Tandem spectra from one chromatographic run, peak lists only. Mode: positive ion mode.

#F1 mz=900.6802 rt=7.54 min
(900.678,100)
(842.644,3)
(813.680,32)
(799.666,4)
(322.121,1)
(184.073,12)

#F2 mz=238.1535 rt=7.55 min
(238.157,100)
(221.140,12)
(196.146,43)
(196.110,10)
(154.103,19)
(154.066,10)
(137.105,9)
(112.053,14)
(109.039,12)
(84.082,18)

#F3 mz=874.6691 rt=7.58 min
(874.664,100)
(816.686,4)
(815.683,1)
(787.664,15)
(184.073,12)

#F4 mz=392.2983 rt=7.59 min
(280.162,9)
(279.159,4)
(168.037,7)
(167.034,14)
(150.026,50)
(149.023,100)
(71.087,3)

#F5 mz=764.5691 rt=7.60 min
(764.568,100)
(663.454,9)
(607.388,1)
(579.531,24)
(551.337,2)
(495.270,1)
(327.290,1)
(184.077,1)
(102.130,11)
(101.110,1)

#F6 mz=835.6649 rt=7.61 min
(835.662,100)
(776.590,20)
(652.598,10)

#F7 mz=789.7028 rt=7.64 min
(787.150,4)
(771.662,10)
(186.078,16)
(185.076,42)
(184.073,100)

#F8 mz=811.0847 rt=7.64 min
(808.059,5)
(752.576,19)
(751.578,100)
(750.573,12)
(628.584,7)
(627.587,68)
(626.588,12)
(184.072,13)
(146.981,3)

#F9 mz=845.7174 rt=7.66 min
(845.716,23)
(787.666,100)
(184.073,15)

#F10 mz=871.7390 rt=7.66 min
(871.735,20)
(813.682,100)
(184.073,14)

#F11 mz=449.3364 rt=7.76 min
(449.336,100)
(428.843,4)
(419.338,4)
(410.329,5)
(348.327,2)
(59.064,69)

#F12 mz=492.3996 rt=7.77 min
(492.402,39)
(475.298,16)
(433.332,4)
(419.236,7)
(383.034,5)
(369.011,4)
(363.168,12)
(307.105,4)
(251.048,6)
(102.130,100)

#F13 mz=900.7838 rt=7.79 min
(900.774,15)
(842.658,11)
(841.591,12)
(813.680,100)
(184.074,15)

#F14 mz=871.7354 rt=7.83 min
(871.726,52)
(813.681,100)
(811.662,4)
(184.073,15)

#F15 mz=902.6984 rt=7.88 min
(902.695,100)
(844.666,4)
(840.640,1)
(823.664,2)
(815.694,1)
(802.686,3)
(801.683,16)
(184.072,11)

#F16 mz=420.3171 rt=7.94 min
(420.319,100)
(411.315,8)
(352.362,5)
(337.193,8)
(325.046,30)
(313.003,11)
(297.012,11)
(162.948,12)
(149.023,13)
(88.113,5)

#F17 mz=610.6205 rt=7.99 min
(593.601,38)
(575.604,10)
(575.500,100)
(557.548,14)
(509.519,36)
(369.348,34)
(337.270,18)
(311.259,20)
(88.112,15)
(59.064,16)

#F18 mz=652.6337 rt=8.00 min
(652.634,100)
(634.617,4)
(617.557,7)
(603.536,4)
(547.462,10)
(407.312,11)
(381.296,3)
(379.284,4)
(355.286,13)
(59.064,8)

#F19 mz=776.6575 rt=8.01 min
(776.647,100)
(759.634,1)
(720.547,6)
(718.564,1)
(716.469,1)
(579.533,14)
(503.374,1)
(477.355,1)
(369.347,1)
(184.074,13)

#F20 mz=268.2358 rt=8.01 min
(268.238,100)
(251.182,16)
(209.164,73)
(191.154,18)
(184.113,12)
(167.158,23)
(152.107,47)
(143.154,83)
(126.095,15)
(84.084,13)

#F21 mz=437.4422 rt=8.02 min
(392.302,14)
(392.288,28)
(391.279,18)
(354.203,14)
(350.331,20)
(168.038,13)
(150.021,7)
(149.022,31)
(88.113,100)
(71.087,7)

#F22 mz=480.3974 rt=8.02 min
(480.394,100)
(420.321,3)
(397.193,3)
(89.116,33)
(88.113,82)

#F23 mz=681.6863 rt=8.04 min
(664.453,100)
(663.627,12)
(608.391,32)
(603.531,7)
(552.333,25)
(496.272,12)
(495.277,6)
(88.112,7)
(60.084,6)
(59.064,28)

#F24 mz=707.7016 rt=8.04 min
(707.698,100)
(628.600,1)
(620.596,7)
(602.588,13)
(584.558,1)
(262.254,2)
(88.113,23)
(59.063,1)

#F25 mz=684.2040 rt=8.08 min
(684.201,100)
(489.054,2)
(429.088,23)
(355.074,10)
(341.016,13)
(295.111,2)
(281.053,3)
(266.999,2)
(221.086,4)
(207.033,2)

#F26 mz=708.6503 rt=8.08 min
(691.469,6)
(663.445,21)
(621.580,9)
(603.594,40)
(593.533,21)
(263.250,9)
(101.114,3)
(100.113,7)
(88.113,100)

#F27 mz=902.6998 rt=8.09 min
(902.696,100)
(844.676,1)
(843.613,1)
(815.697,22)
(184.073,11)

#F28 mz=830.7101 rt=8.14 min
(830.703,100)
(812.685,12)
(668.652,56)
(650.641,25)
(632.627,5)
(184.073,8)

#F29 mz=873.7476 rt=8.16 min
(873.747,25)
(815.698,100)
(184.073,14)

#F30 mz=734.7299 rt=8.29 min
(734.724,87)
(635.618,37)
(634.597,6)
(617.602,100)
(616.606,25)
(599.595,9)
(263.258,13)
(262.254,19)
(184.071,8)
(101.108,18)

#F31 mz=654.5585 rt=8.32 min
(654.566,100)
(636.628,9)
(619.565,16)
(521.455,17)
(437.363,12)
(409.331,11)
(383.314,9)
(381.299,11)
(355.321,15)
(339.289,14)

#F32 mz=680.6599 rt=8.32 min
(680.664,100)
(663.452,82)
(662.644,17)
(635.612,5)
(617.605,7)
(607.390,19)
(551.326,13)
(512.251,5)
(495.262,11)
(59.063,5)

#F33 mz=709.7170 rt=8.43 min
(709.717,100)
(622.611,10)
(604.601,24)
(586.590,2)
(264.269,4)
(88.114,40)

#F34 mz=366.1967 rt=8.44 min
(366.200,29)
(283.136,5)
(282.190,7)
(279.093,100)
(223.113,5)
(201.045,11)
(88.112,39)

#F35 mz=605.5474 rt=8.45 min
(587.594,54)
(575.587,16)
(283.284,13)
(282.280,18)
(265.271,79)
(264.269,100)
(252.270,10)
(251.257,7)
(237.240,34)
(236.237,43)

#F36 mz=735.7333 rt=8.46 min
(735.732,100)
(648.630,7)
(630.616,17)
(612.602,1)
(264.268,2)
(88.113,27)

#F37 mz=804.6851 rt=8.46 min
(804.680,100)
(745.486,1)
(745.463,1)
(703.581,1)
(703.552,1)
(621.488,1)
(414.266,21)
(413.266,16)
(369.352,9)
(184.073,9)

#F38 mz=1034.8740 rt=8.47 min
(1034.867,62)
(644.593,100)
(413.266,12)

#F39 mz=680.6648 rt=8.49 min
(680.660,74)
(663.452,23)
(607.392,6)
(575.503,91)
(521.455,5)
(409.333,6)
(407.315,100)
(383.315,67)
(263.237,7)
(59.063,10)

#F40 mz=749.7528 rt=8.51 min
(749.745,100)
(650.634,3)
(648.629,3)
(632.626,9)
(631.622,2)
(630.615,9)
(432.351,2)
(262.255,2)
(102.129,29)
(101.109,2)

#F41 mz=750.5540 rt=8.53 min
(750.559,100)
(649.636,2)
(645.643,2)
(633.616,1)
(631.619,5)
(630.609,4)
(262.257,1)
(103.134,2)
(102.129,11)
(88.113,10)

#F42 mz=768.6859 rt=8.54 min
(768.686,100)
(750.551,3)
(706.618,4)
(686.568,4)
(627.531,7)
(579.532,4)
(389.302,4)
(282.281,4)
(184.072,3)
(88.113,16)

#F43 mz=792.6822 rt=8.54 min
(641.552,15)
(607.573,42)
(603.532,27)
(519.398,24)
(495.402,18)
(493.386,30)
(491.386,27)
(387.277,16)
(184.077,17)
(88.114,100)

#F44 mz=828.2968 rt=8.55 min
(828.303,58)
(810.728,17)
(810.704,61)
(809.708,12)
(768.582,100)
(648.650,37)
(647.654,14)
(514.354,23)
(264.269,12)
(88.113,19)

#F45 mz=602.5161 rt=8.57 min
(602.516,100)
(525.210,5)
(438.859,1)
(413.254,1)
(280.274,2)
(279.287,1)
(212.139,2)
(88.113,43)

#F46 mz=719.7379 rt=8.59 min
(719.736,100)
(702.543,5)
(632.633,11)
(618.619,7)
(614.624,3)
(575.439,2)
(370.350,4)
(369.356,3)
(340.293,3)
(88.113,26)

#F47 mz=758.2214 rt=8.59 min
(758.219,100)
(503.106,10)
(429.086,7)
(415.036,4)
(355.072,3)
(341.020,5)
(326.965,1)
(281.051,12)
(221.085,3)
(184.073,17)

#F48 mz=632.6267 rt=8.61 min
(632.630,100)
(614.622,17)
(349.347,1)
(284.297,3)
(268.299,1)
(266.284,11)
(262.245,1)

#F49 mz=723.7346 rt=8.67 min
(723.730,100)
(688.574,1)
(636.624,11)
(618.614,23)
(600.604,2)
(370.354,11)
(369.351,8)
(264.268,3)
(88.114,40)

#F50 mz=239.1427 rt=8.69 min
(239.145,100)
(197.139,5)
(197.094,14)
(170.081,8)
(163.078,21)
(155.040,8)
(154.089,8)
(127.085,6)
(127.052,12)
(88.115,5)

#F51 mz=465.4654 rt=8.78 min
(465.466,100)
(378.241,5)
(311.305,3)
(257.035,1)
(155.147,2)
(102.128,2)
(89.110,3)
(88.113,6)
(75.101,6)
(74.099,25)

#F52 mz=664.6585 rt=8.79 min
(664.658,100)
(646.643,81)
(629.536,10)
(628.634,8)
(577.423,3)
(264.265,3)
(263.256,4)
(262.253,3)

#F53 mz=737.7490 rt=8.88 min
(737.747,100)
(650.642,23)
(632.634,54)
(614.623,5)
(264.268,9)
(88.114,66)

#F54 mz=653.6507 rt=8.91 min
(653.657,50)
(635.643,100)
(633.627,6)
(617.630,8)
(266.276,9)
(265.272,12)
(264.268,7)

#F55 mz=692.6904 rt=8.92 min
(692.699,100)
(690.416,3)
(675.587,3)
(674.658,8)
(674.632,13)
(657.582,15)
(393.336,5)
(313.279,3)
(88.115,6)
(59.062,8)

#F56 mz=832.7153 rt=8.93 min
(832.709,100)
(815.671,3)
(503.108,3)
(369.353,6)
(356.071,9)
(355.070,20)
(341.017,4)
(281.049,8)
(221.083,4)
(184.074,8)

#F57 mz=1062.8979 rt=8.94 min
(1045.824,48)
(1002.782,4)
(879.767,4)
(672.624,100)
(640.568,5)
(637.543,5)
(413.263,11)
(310.313,7)
(308.296,10)
(184.072,9)

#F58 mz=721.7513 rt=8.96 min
(721.754,100)
(686.619,1)
(634.650,12)
(616.639,1)
(580.538,1)
(576.510,2)
(451.224,1)
(370.355,5)
(369.352,4)
(88.113,32)

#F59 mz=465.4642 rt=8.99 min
(465.467,100)
(295.319,2)
(295.291,1)
(102.130,1)
(88.116,2)
(75.102,2)
(74.098,10)
(71.087,1)

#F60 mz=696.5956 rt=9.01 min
(696.602,100)
(679.562,5)
(678.675,13)
(581.539,26)
(439.379,5)
(423.348,6)
(397.332,5)
(369.352,70)
(311.221,8)
(293.212,8)

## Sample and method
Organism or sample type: Homo sapiens
Treatment: rest
Material: plasma
Method: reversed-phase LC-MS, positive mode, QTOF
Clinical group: healthy control
Project: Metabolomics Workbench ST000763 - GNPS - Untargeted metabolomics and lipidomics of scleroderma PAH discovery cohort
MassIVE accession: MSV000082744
